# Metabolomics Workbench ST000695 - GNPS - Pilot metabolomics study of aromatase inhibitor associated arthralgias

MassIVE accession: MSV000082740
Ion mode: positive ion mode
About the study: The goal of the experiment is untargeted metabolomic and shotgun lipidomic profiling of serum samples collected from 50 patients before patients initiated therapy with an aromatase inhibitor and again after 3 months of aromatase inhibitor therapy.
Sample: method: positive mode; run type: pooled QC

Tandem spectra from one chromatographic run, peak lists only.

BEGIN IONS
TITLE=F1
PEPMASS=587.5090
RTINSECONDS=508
587.5133 999
570.4303 32
570.3956 157
552.5040 246
393.2949 36
314.2899 32
285.2389 23
253.0882 36
250.1778 14
195.0345 163
181.0859 40
116.9651 8
87.0481 13
59.0633 391
END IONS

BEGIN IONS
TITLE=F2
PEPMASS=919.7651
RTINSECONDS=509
919.7665 999
916.7664 6
884.7621 8
884.6697 13
863.5352 64
860.5826 14
859.5988 10
857.6608 14
837.6794 233
834.6772 8
778.6054 53
725.5690 11
725.5463 7
725.5225 15
725.4412 7
654.6130 22
628.4770 9
59.0639 29
END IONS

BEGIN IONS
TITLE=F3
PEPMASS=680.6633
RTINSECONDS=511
680.6618 999
663.4506 109
662.6519 11
607.3878 38
604.6028 45
603.5292 22
575.5032 15
551.3279 28
547.4697 17
519.4394 40
495.2583 24
491.4075 30
463.3762 51
435.3447 15
409.3279 15
383.3145 71
381.2996 82
59.0631 139
END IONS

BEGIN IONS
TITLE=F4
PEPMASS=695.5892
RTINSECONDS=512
654.3156 91
650.6437 33
650.6199 29
632.6218 106
614.6054 22
580.5361 999
370.3467 30
265.2754 24
264.2672 21
59.0635 47
END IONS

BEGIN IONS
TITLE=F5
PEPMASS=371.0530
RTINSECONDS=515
371.0545 999
354.3737 144
329.0037 337
310.9978 162
310.9715 150
294.9967 131
268.9497 125
268.2646 199
210.9090 37
208.8796 49
207.9108 37
195.0458 191
195.0340 655
184.8549 58
165.8515 22
129.0567 39
116.9692 358
59.0658 72
END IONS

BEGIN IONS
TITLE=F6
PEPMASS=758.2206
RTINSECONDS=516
758.2170 999
755.7832 57
741.1931 54
503.1059 795
429.0879 629
415.0366 398
359.0287 79
355.0697 440
341.0173 412
326.9657 113
299.0620 192
295.1036 78
281.0506 670
266.9994 63
221.0846 261
207.0330 100
149.0452 51
147.0659 115
END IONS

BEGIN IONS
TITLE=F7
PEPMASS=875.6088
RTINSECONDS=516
872.8402 71
859.1288 59
858.6819 131
857.5900 35
817.7133 575
816.7206 80
816.5947 598
692.6286 57
691.5784 82
681.6719 38
681.5884 56
670.6202 42
602.5134 67
576.5067 49
576.4790 58
253.0859 58
195.0355 999
184.0736 187
END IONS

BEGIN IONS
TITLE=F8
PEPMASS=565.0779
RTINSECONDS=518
371.0531 999
353.0441 29
329.0066 109
268.9485 24
195.0369 195
END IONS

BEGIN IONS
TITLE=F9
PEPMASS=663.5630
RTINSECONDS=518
645.6318 999
627.6576 25
627.6256 84
627.5965 27
615.6479 22
607.3895 38
551.3436 38
495.2639 99
369.3527 142
297.3077 33
297.2953 24
296.2968 38
279.2881 209
278.2855 307
267.2899 21
266.2942 29
END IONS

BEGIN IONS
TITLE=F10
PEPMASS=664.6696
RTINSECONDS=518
664.6683 999
647.6802 29
647.5753 25
647.5453 28
647.5183 22
646.6349 254
646.5542 38
629.5608 58
629.5251 48
628.6258 25
608.3899 25
606.6140 32
370.3582 41
369.3414 18
296.2406 17
280.2930 42
279.2883 67
59.0632 129
END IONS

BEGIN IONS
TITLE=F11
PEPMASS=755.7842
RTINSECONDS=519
703.5467 171
697.6053 127
693.6020 296
693.5574 169
673.5806 250
670.6199 999
467.3736 139
454.3789 137
453.3461 34
195.0377 22
59.0637 25
END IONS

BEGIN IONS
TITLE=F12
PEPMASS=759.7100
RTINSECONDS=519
505.1055 266
504.1070 629
503.1071 351
431.0860 169
430.0888 374
429.0886 317
416.0360 249
415.0365 227
356.0706 218
355.0693 274
342.0190 311
341.0186 462
299.0620 135
283.0496 156
282.0523 556
281.0518 999
221.0845 241
147.0656 145
END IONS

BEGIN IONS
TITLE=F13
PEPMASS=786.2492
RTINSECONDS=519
786.2496 999
184.0729 121
END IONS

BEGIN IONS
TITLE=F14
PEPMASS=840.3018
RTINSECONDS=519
840.2979 999
822.0390 59
782.5798 48
782.5432 18
781.6147 57
781.5931 29
780.6444 19
780.6151 29
780.4966 29
699.6178 18
657.6022 26
646.6154 78
628.0009 220
627.0007 77
541.8864 32
217.0207 81
184.0735 72
100.1139 150
END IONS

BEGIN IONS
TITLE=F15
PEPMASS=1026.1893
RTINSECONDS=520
1026.1925 999
1009.1623 117
993.1338 424
905.0629 362
831.0448 63
816.9904 165
742.9735 92
728.9229 69
683.0076 35
608.9857 40
594.9365 34
534.9694 18
475.0036 15
460.9482 13
400.9875 14
355.0727 13
281.0511 13
221.0848 41
END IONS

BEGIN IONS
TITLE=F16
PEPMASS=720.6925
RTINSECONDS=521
720.6932 999
718.3560 9
703.6487 6
703.5561 14
702.6788 9
685.5805 7
657.6307 9
644.6249 39
590.4496 9
579.5319 236
371.3625 13
370.3566 19
369.3511 73
335.2237 10
327.2956 6
278.2832 7
184.0731 39
59.0630 89
END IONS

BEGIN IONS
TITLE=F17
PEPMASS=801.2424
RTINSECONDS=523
801.2465 999
798.6642 5
184.0729 27
59.0631 111
END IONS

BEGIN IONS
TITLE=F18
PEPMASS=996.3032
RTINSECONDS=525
996.3064 999
741.1998 17
725.1783 14
658.6370 29
658.6086 103
519.1403 43
503.1032 39
445.1182 148
429.0859 109
415.0422 16
371.1016 236
355.0691 197
341.0221 62
297.0882 13
281.0505 57
267.0019 28
223.0654 15
221.0827 19
END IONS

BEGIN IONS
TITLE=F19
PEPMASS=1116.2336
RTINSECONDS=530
1116.2399 999
1099.2150 172
1081.1980 58
1067.1538 51
1009.1639 421
993.1313 590
979.0814 49
905.0598 367
891.0086 33
831.0408 49
816.9882 138
742.9721 66
728.9224 44
683.0050 38
668.9597 25
608.9851 35
594.9337 30
221.0840 49
END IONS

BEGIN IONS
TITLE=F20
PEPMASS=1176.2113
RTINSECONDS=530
1176.2084 999
1159.1754 187
1141.1688 70
1127.1255 22
1069.1310 913
1053.0997 938
965.0281 419
891.0096 66
876.9526 133
831.0441 19
802.9417 45
788.8875 29
742.9692 43
668.9540 28
534.9650 19
221.0842 32
END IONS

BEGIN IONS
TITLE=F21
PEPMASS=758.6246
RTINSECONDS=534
599.4974 87
597.5070 27
503.1058 64
463.3742 55
461.3623 81
429.0956 123
415.0383 34
371.0629 31
355.0733 28
341.0197 77
281.0524 128
184.0736 999
END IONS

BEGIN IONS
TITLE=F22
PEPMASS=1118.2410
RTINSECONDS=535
1118.2385 999
1101.2117 132
1085.1884 26
1083.2003 113
1069.1503 72
1011.1627 236
1010.1631 28
995.1276 289
994.1423 20
981.0821 44
921.1083 23
907.0608 154
906.0593 29
905.0614 21
893.0081 24
818.9864 53
744.9747 27
221.0844 31
END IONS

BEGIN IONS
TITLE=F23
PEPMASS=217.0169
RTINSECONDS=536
217.0200 999
199.1001 31
175.9854 100
173.0805 94
158.0109 18
157.9722 26
157.0186 29
155.0686 133
137.0588 7
133.9774 50
116.9468 22
115.9642 24
113.0602 34
111.0467 68
98.9753 30
89.0657 11
83.0495 35
55.0577 25
END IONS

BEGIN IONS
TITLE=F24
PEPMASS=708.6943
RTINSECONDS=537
708.6943 999
650.6444 20
632.6330 67
603.5322 22
575.5041 76
547.4712 52
521.4534 18
519.4401 65
491.4087 81
465.3966 10
463.3777 62
437.3592 24
435.3465 65
411.3469 158
409.3314 71
264.2691 21
263.2342 12
59.0634 221
END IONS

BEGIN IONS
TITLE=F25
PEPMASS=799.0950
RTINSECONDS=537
799.1013 209
694.6138 21
694.5903 27
633.6523 22
605.0729 336
587.0598 74
411.0474 999
409.7377 30
393.0387 42
217.0178 539
184.0748 34
59.0632 21
END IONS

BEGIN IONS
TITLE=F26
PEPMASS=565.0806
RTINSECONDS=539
565.0840 108
371.0543 999
353.0462 26
329.0068 115
310.9969 46
268.9454 39
195.0358 249
116.9695 35
END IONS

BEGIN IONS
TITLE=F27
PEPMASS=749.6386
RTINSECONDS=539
749.6309 999
650.6392 237
632.6273 785
614.6268 81
602.6123 31
433.3496 22
282.2778 36
264.2693 217
252.2650 21
59.0628 117
END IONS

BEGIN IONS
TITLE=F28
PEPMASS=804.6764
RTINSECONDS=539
804.6801 999
802.0891 9
786.7315 12
769.5972 9
751.5828 48
751.4429 12
746.5665 9
745.5025 14
745.4666 17
744.5222 32
672.6357 11
661.4202 11
621.4734 14
601.5087 10
573.4857 86
545.4532 10
195.0371 18
184.0740 143
END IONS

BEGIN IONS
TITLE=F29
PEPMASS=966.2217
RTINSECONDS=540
966.2178 999
949.1969 212
933.1631 279
845.0929 172
771.0719 60
757.0272 88
683.0093 53
668.9567 77
608.9848 17
594.9390 38
549.0270 24
534.9670 37
460.9469 12
415.0335 16
355.0742 21
295.1062 14
281.0491 20
221.0852 58
END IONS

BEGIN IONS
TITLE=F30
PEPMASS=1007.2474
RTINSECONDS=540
1007.2438 999
852.6653 16
813.6942 357
672.6248 99
632.6323 41
129.0854 12
59.0622 79
END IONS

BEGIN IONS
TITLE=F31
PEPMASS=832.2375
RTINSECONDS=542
832.2375 999
829.5668 59
815.2134 102
577.1266 193
503.1078 361
489.0563 66
429.0894 374
415.0377 239
400.9862 82
355.0699 848
341.0190 210
299.0629 95
295.1046 89
281.0517 398
267.0002 102
221.0850 281
207.0333 68
147.0666 63
END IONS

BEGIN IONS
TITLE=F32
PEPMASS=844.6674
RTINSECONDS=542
844.6722 999
838.1718 25
827.7084 47
826.7270 21
809.7051 11
786.5933 217
785.5412 18
632.6398 33
632.6149 12
571.4725 17
549.4829 11
195.0366 452
185.0775 10
184.0738 116
134.9801 12
116.9696 24
END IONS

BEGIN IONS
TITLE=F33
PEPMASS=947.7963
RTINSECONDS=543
931.1708 196
931.1215 980
930.7330 196
912.7574 259
870.7153 253
865.7072 95
865.6752 126
753.5679 176
711.3823 114
604.5417 105
575.5107 103
574.4176 359
519.3663 98
503.3894 288
503.3730 999
195.0458 90
134.1126 99
59.0616 177
END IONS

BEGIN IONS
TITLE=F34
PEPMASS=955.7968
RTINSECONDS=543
939.1665 86
938.7609 158
920.7343 586
879.1447 194
761.5918 999
761.5397 103
760.5750 361
658.5052 108
638.9627 95
638.5008 71
634.5258 259
633.5161 94
622.4955 93
604.5383 92
602.5263 621
578.5237 383
577.5083 157
576.4998 90
END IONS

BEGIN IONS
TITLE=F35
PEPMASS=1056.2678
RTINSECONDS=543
1056.2738 999
1039.2593 154
996.4986 51
949.1938 368
933.1695 506
933.1234 45
845.0965 274
771.0801 78
757.0199 134
742.9725 29
683.0109 73
623.0446 45
594.9314 52
460.9415 30
429.0912 29
415.0301 45
341.0190 39
221.0865 71
END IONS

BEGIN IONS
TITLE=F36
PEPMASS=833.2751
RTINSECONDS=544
816.2128 125
578.1264 167
504.1080 299
503.1070 190
430.0898 268
429.0887 223
416.0380 170
415.0369 172
356.0711 878
355.0699 999
342.0195 132
341.0190 185
299.0618 78
282.0526 287
281.0515 469
266.9995 98
222.0858 138
221.0849 317
END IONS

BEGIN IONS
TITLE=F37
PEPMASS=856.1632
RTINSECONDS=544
856.1647 999
853.3853 10
837.1981 19
791.5539 20
761.5076 12
624.5107 6
184.0754 70
END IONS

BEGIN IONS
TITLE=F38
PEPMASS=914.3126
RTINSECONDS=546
914.3170 713
879.7375 999
878.7243 58
861.7247 33
856.7128 38
601.5182 87
599.5044 112
597.4888 123
577.5115 22
576.5174 28
261.2260 27
100.1136 88
END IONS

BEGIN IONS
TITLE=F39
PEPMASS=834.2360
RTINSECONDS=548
834.2371 999
817.2117 29
579.1242 33
505.1063 57
503.1071 28
431.0874 47
429.0887 39
417.0349 33
415.0368 28
357.0688 223
356.0716 156
355.0706 292
343.0155 26
341.0183 35
283.0492 49
282.0521 42
281.0516 107
221.0846 71
END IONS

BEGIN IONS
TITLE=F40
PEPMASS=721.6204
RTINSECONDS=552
721.6281 999
719.3099 15
704.6582 30
704.5534 17
686.6102 65
678.5651 20
622.6443 28
580.5656 15
580.5418 70
580.5253 24
451.2081 32
370.3501 24
369.3443 105
365.3265 134
195.0336 16
184.0819 18
184.0712 30
59.0632 193
END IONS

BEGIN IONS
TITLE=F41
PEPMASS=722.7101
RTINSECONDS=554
722.7079 999
705.5054 78
705.4824 60
687.4637 73
607.5594 96
563.5034 204
549.4991 56
522.5146 97
521.4578 121
479.4066 101
465.4036 76
463.3728 84
449.3629 112
425.3668 146
423.3448 115
369.3502 146
366.3191 57
59.0634 139
END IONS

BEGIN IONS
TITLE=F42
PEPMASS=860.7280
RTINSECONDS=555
860.7286 999
843.7036 382
825.6863 33
696.5854 32
615.4970 107
603.5265 40
601.5193 33
589.4759 43
587.4623 155
577.5136 38
575.4981 70
563.4657 103
561.4526 105
551.5030 46
549.4871 116
547.4695 55
397.3774 37
195.0359 133
END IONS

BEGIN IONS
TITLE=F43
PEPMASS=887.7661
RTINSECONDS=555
870.7226 999
852.7114 52
616.5000 38
615.4999 23
614.4836 333
613.4810 132
602.5214 36
600.5066 34
592.5000 31
590.4860 237
589.4814 113
588.4692 84
587.4664 44
576.5054 231
575.5025 111
278.2200 36
277.2164 76
195.0365 208
END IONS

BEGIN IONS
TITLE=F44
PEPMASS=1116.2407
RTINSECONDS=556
1116.2457 773
1099.2108 208
1098.8843 96
1081.1891 37
1009.1646 999
993.1312 916
922.7277 65
905.0714 360
905.0434 152
831.0374 65
816.9923 160
742.9709 46
728.9105 48
608.9756 40
594.9319 44
549.0168 31
221.0842 64
195.0367 51
END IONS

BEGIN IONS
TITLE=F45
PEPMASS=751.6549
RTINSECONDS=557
751.6549 999
710.4062 20
710.3737 41
641.6534 45
575.5029 49
547.4749 36
519.4348 89
493.4304 17
491.4112 23
439.3777 35
383.1652 48
365.1508 39
362.2753 15
59.0636 136
END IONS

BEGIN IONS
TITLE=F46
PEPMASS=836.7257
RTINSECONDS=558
836.7213 999
819.6990 123
776.5747 38
716.5494 20
619.5286 21
591.4963 159
577.5098 34
565.4797 58
563.4642 292
551.4980 21
549.4841 124
537.4479 152
535.4320 16
523.4684 141
521.4520 22
517.4244 22
515.4056 19
491.4076 23
END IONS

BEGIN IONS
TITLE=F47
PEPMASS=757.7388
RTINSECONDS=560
757.7426 999
755.2228 41
741.5879 61
697.5842 548
660.6574 19
636.5620 19
503.1012 25
398.3038 20
397.2941 37
356.2545 64
355.2413 24
338.2441 129
337.2426 194
184.0744 42
100.1140 281
83.0939 18
END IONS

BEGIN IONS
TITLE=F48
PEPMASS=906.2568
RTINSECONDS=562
906.2547 999
903.3453 58
889.2316 131
651.1433 69
577.1259 62
503.1068 177
489.0548 62
429.0870 730
415.0367 115
400.9849 61
369.1222 59
355.0692 544
341.0178 246
295.1036 129
281.0511 252
266.9993 59
221.0845 224
207.0326 71
END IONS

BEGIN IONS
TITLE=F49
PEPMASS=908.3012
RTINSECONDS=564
905.3390 97
891.2299 216
505.1053 131
431.0874 945
430.0905 689
429.0887 999
357.0687 566
356.0718 478
355.0703 831
343.0168 200
342.0191 160
341.0186 324
295.1032 114
283.0493 127
282.0521 123
281.0514 324
222.0849 94
221.0845 321
END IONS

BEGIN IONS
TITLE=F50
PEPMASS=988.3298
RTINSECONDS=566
988.3367 999
985.1769 26
971.7079 10
971.2067 43
954.2422 10
954.1660 155
954.1351 103
953.8063 19
925.5562 10
907.5523 9
893.5030 40
848.4008 12
794.6342 95
793.6045 18
669.4807 19
643.4701 10
217.0149 10
100.1134 120
END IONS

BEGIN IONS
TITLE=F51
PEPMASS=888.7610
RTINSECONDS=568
888.7599 999
871.7364 674
853.7264 47
617.5144 19
615.4979 406
603.5332 44
601.5161 157
597.4908 14
591.4979 193
589.4818 425
577.5182 271
575.5025 87
569.4539 38
551.5018 19
277.2156 72
179.1429 18
END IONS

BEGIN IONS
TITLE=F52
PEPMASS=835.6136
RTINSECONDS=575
835.6137 999
819.6264 11
818.7129 12
776.5824 40
769.6309 10
715.4467 18
652.5946 12
652.5361 12
604.5373 179
603.5320 55
576.5030 327
575.5001 126
550.4844 18
548.4778 45
547.4691 14
536.4315 11
522.4486 10
184.0736 14
END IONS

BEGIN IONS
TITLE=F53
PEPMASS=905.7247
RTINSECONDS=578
905.7286 999
870.7348 24
847.6782 35
845.6214 176
845.5926 28
820.6514 45
618.5043 25
606.5105 32
575.4857 53
429.0890 183
355.0843 40
355.0649 113
341.0270 60
341.0106 44
295.0991 24
281.0479 46
184.0737 27
59.0624 49
END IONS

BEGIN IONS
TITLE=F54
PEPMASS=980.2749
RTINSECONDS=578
980.2727 999
977.1213 49
963.2502 144
725.1609 31
503.1063 498
429.0875 492
415.0370 139
369.1225 74
359.0287 32
355.0698 353
341.0180 178
299.0625 77
295.1041 109
281.0514 286
267.0000 32
221.0847 177
207.0328 54
147.0662 37
END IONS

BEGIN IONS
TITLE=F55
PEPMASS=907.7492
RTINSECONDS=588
907.7482 999
872.7793 7
847.6416 13
847.6118 6
847.5819 6
822.6683 14
745.6327 11
634.5305 7
431.0897 8
430.0854 14
429.3691 15
429.0879 20
356.0717 10
355.0707 13
341.0155 7
281.0543 7
221.0867 7
59.0631 52
END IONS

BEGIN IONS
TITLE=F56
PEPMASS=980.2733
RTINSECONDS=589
980.2753 999
977.1215 5
963.2417 16
786.5989 8
503.1071 102
429.0877 124
415.0366 21
369.1225 8
359.0289 5
355.0698 85
341.0170 39
299.0616 11
295.1026 14
281.0517 69
221.0839 30
207.0323 8
147.0654 5
END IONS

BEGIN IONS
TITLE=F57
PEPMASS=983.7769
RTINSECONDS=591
983.7829 999
925.7194 35
923.7068 37
923.6543 60
901.7038 39
898.6975 40
771.6323 32
623.4981 34
506.0985 38
505.1049 35
504.1236 24
431.0814 24
430.0780 29
429.0843 59
357.0677 36
281.0490 46
221.0853 31
59.0638 34
END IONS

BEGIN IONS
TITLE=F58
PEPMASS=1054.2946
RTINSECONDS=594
1054.2905 999
1050.9027 60
1037.2667 222
577.1258 175
503.1057 372
489.0548 39
429.0873 358
415.0367 116
369.1223 89
355.0691 429
341.0179 129
299.0619 73
295.1035 120
281.0509 228
266.9994 36
221.0845 168
207.0329 51
147.0658 33
END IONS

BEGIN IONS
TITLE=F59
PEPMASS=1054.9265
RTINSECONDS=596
1038.2678 312
578.1240 130
577.1261 136
504.1082 384
503.1079 526
430.0905 368
429.0892 644
415.0375 167
369.1230 91
356.0715 537
355.0699 999
342.0192 103
341.0183 231
299.0621 92
295.1036 151
282.0528 178
281.0518 512
221.0853 348
END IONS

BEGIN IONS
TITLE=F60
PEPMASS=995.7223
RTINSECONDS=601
978.7748 52
978.7442 29
978.6645 33
801.6772 23
696.5022 44
674.5280 27
650.5216 342
649.5186 181
648.5072 43
647.4977 24
195.0368 999
116.9685 46
END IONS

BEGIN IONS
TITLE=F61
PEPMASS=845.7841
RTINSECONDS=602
828.7132 763
810.7029 143
602.5216 184
600.5052 902
599.5023 443
576.5065 191
575.5023 97
574.4896 615
573.4866 316
572.4747 508
571.4712 253
550.4901 722
549.4863 447
548.4737 999
547.4713 717
546.4592 397
545.4561 223
261.2213 76
END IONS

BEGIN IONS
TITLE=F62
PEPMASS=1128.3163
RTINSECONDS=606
1128.3064 999
1124.6804 49
1111.2832 237
1095.2518 34
651.1432 59
577.1245 108
503.1053 255
489.0537 33
429.0867 392
415.0369 79
369.1219 91
355.0687 346
341.0176 115
299.0619 47
295.1033 112
281.0509 173
221.0845 146
207.0329 43
END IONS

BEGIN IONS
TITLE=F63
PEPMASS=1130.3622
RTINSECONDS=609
1126.6750 113
1113.2881 657
505.1068 272
504.1096 230
503.1088 345
431.0890 635
430.0918 621
429.0894 999
369.1239 125
357.0697 459
356.0728 513
355.0711 980
341.0195 234
295.1047 202
283.0499 120
282.0532 157
281.0528 446
221.0855 392
END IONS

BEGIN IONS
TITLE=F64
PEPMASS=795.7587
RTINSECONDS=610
793.1708 21
778.6954 41
606.5537 62
578.5222 662
577.5186 232
552.5068 112
551.5042 48
550.4914 638
549.4877 249
524.4754 310
523.4713 157
522.4601 999
521.4565 546
496.4448 752
495.4413 470
494.4273 78
493.4247 47
END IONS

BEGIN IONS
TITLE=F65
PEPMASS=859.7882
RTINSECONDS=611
842.7275 590
824.7162 78
602.5214 529
601.5173 239
600.5060 668
599.5014 268
588.5073 125
586.4905 227
585.4871 103
576.5065 103
574.4900 180
573.4866 102
564.5051 443
563.5005 243
562.4905 999
561.4863 563
560.4735 362
559.4686 200
END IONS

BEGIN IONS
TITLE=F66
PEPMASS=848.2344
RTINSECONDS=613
831.7327 69
830.7295 128
604.5345 28
603.5264 155
602.5222 560
601.5179 186
577.5099 158
576.5067 653
575.4993 435
574.4909 707
573.4869 274
552.5056 32
551.4938 244
550.4902 999
549.4860 609
548.4753 566
547.4719 257
263.2371 31
END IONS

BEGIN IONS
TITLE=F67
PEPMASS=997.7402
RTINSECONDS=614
980.7543 38
980.6780 277
980.6311 63
937.7306 162
877.7138 103
652.5357 127
651.5290 36
650.5107 51
649.5228 44
601.5217 43
600.5099 31
599.5032 65
576.4998 53
575.5057 71
573.4940 55
195.0370 999
143.1190 56
116.9678 39
END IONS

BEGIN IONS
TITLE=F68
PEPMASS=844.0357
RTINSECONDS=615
826.7899 304
785.6227 148
630.9794 147
577.5411 127
577.5189 338
575.4995 169
563.5090 627
549.4950 220
549.4802 289
547.4749 137
544.5484 999
537.4940 530
535.4794 672
523.4713 322
521.4626 241
509.4568 523
250.2554 139
184.0729 127
END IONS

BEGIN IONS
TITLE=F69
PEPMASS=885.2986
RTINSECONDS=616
885.2877 999
868.7456 235
867.8379 437
866.8332 406
625.5181 110
613.8948 111
612.8845 280
599.5078 150
597.4928 111
590.5237 129
589.5165 134
588.5082 162
587.4982 137
585.4901 122
581.8368 300
580.8294 451
564.5063 325
563.5024 382
END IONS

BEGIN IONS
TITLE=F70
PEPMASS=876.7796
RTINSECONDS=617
876.7833 999
859.7566 121
841.7480 12
605.5313 14
604.5267 18
603.5175 88
602.5129 120
601.5092 76
600.5055 24
581.5302 20
580.5294 33
579.5156 126
578.5130 157
577.5091 140
576.5037 84
575.4979 41
574.4890 13
59.0635 6
END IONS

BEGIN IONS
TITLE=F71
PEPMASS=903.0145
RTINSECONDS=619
885.7667 872
867.8302 77
629.5338 60
614.8921 59
607.5489 80
606.5446 134
605.5325 551
604.5294 807
603.5240 999
602.5156 838
601.5107 617
600.5059 155
599.5009 134
598.8676 87
597.8619 68
577.5142 60
575.5013 60
59.0633 74
END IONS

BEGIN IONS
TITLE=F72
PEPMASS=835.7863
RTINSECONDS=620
590.5202 203
589.5164 78
578.5196 415
577.5173 229
576.5054 826
575.5001 351
564.5039 327
563.5014 148
562.4901 999
561.4854 471
550.4904 226
549.4855 174
548.4701 139
547.4725 64
538.4902 783
537.4862 448
536.4732 423
535.4697 241
END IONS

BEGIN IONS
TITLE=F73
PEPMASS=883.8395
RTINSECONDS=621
866.7214 63
865.7558 60
801.6918 999
611.8922 57
603.5365 96
601.5166 581
600.5052 75
589.5137 94
589.4996 60
587.5050 367
577.5058 74
575.5029 405
573.4946 65
563.5056 602
561.4855 441
545.4442 48
537.4762 59
523.4666 62
END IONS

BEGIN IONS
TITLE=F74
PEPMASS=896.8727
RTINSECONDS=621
893.8992 32
879.7397 320
625.5155 32
623.5027 590
601.5148 44
599.5017 207
597.4872 102
577.5182 224
575.5013 455
551.5021 999
549.4855 82
337.2741 24
313.2741 83
311.2378 58
293.2251 23
287.2361 29
269.2268 28
239.2368 23
END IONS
